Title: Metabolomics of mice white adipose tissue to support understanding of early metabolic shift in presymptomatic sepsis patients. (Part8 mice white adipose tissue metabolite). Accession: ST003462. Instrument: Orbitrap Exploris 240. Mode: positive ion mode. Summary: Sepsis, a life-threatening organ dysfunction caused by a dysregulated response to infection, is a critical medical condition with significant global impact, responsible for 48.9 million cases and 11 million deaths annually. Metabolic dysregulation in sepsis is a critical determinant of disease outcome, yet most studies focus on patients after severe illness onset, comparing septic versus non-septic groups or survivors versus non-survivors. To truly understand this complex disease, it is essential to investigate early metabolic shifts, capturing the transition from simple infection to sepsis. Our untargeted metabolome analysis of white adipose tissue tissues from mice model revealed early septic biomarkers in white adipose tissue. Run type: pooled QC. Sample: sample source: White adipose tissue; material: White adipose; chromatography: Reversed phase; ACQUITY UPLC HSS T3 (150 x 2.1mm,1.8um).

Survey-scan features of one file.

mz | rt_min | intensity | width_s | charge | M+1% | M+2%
417.336 | 14.37 | 8.7e4 | 9 | - | - | -
435.347 | 14.37 | 7.3e4 | 5 | - | - | -
457.329 | 14.38 | 1.0e5 | 11 | - | - | -
229.143 | 14.39 | 7.9e4 | 20 | - | - | -
148.097 | 14.39 | 7.2e4 | 72 | - | - | -
543.842 | 14.40 | 9.9e4 | 21 | - | - | -
244.227 | 14.40 | 8.7e4 | 34 | - | - | -
631.392 | 14.41 | 7.5e4 | 12 | - | - | -
341.269 | 14.42 | 8.8e4 | 5 | - | - | -
237.221 | 14.42 | 7.1e4 | 26 | - | - | -
117.018 | 14.43 | 7.7e4 | 4 | - | - | -
215.070 | 14.43 | 7.1e4 | 16 | - | - | -
371.226 | 14.46 | 8.1e4 | 14 | - | - | -
127.112 | 14.47 | 7.3e4 | 9 | - | - | -
356.279 | 14.48 | 1.5e5 | 8 | - | - | -
513.322 | 14.48 | 1.1e5 | 78 | - | - | -
475.173 | 14.48 | 7.4e4 | 11 | - | - | -
265.179 | 14.49 | 9.2e4 | 13 | - | - | -
113.096 | 14.49 | 8.2e4 | 168 | - | - | -
158.118 | 14.51 | 7.6e4 | 6 | - | - | -
422.311 | 14.51 | 7.5e4 | 7 | - | - | -
187.133 | 14.52 | 8.0e4 | 104 | - | - | -
249.206 | 14.54 | 8.8e4 | 27 | - | - | -
617.385 | 14.54 | 7.8e4 | 10 | - | - | -
716.437 | 14.54 | 7.3e4 | 13 | - | - | -
331.889 | 14.55 | 8.3e4 | 70 | - | - | -
609.881 | 14.56 | 8.0e4 | 15 | - | - | -
334.308 | 14.59 | 1.0e5 | 13 | - | - | -
313.330 | 14.61 | 6.4e5 | 15 | - | - | -
573.358 | 14.61 | 8.9e4 | 3 | - | - | -
70.073 | 14.62 | 8.2e4 | 78 | - | - | -
566.570 | 14.65 | 7.7e4 | 34 | - | - | -
608.386 | 14.67 | 7.4e4 | 11 | - | - | -
489.314 | 14.67 | 7.4e4 | 7 | - | - | -
491.309 | 14.70 | 8.8e4 | 9 | - | - | -
730.537 | 14.71 | 9.9e4 | 18 | - | - | -
758.570 | 14.71 | 7.4e4 | 14 | - | - | -
469.295 | 14.71 | 7.1e4 | 12 | - | - | -
684.203 | 14.72 | 7.0e4 | 18 | - | - | -
434.852 | 14.73 | 7.9e4 | 3 | - | - | -
347.126 | 14.77 | 7.2e4 | 16 | - | - | -
141.001 | 14.77 | 7.1e4 | 12 | - | - | -
694.496 | 14.77 | 7.0e4 | 4 | - | - | -
412.378 | 14.84 | 2.7e5 | 8 | 1 | 27 | -
684.297 | 14.84 | 7.3e4 | 6 | - | - | -
579.361 | 14.85 | 7.1e4 | 16 | - | - | -
197.117 | 14.88 | 8.2e4 | 40 | - | - | -
628.195 | 14.92 | 5.3e5 | 7 | - | - | -
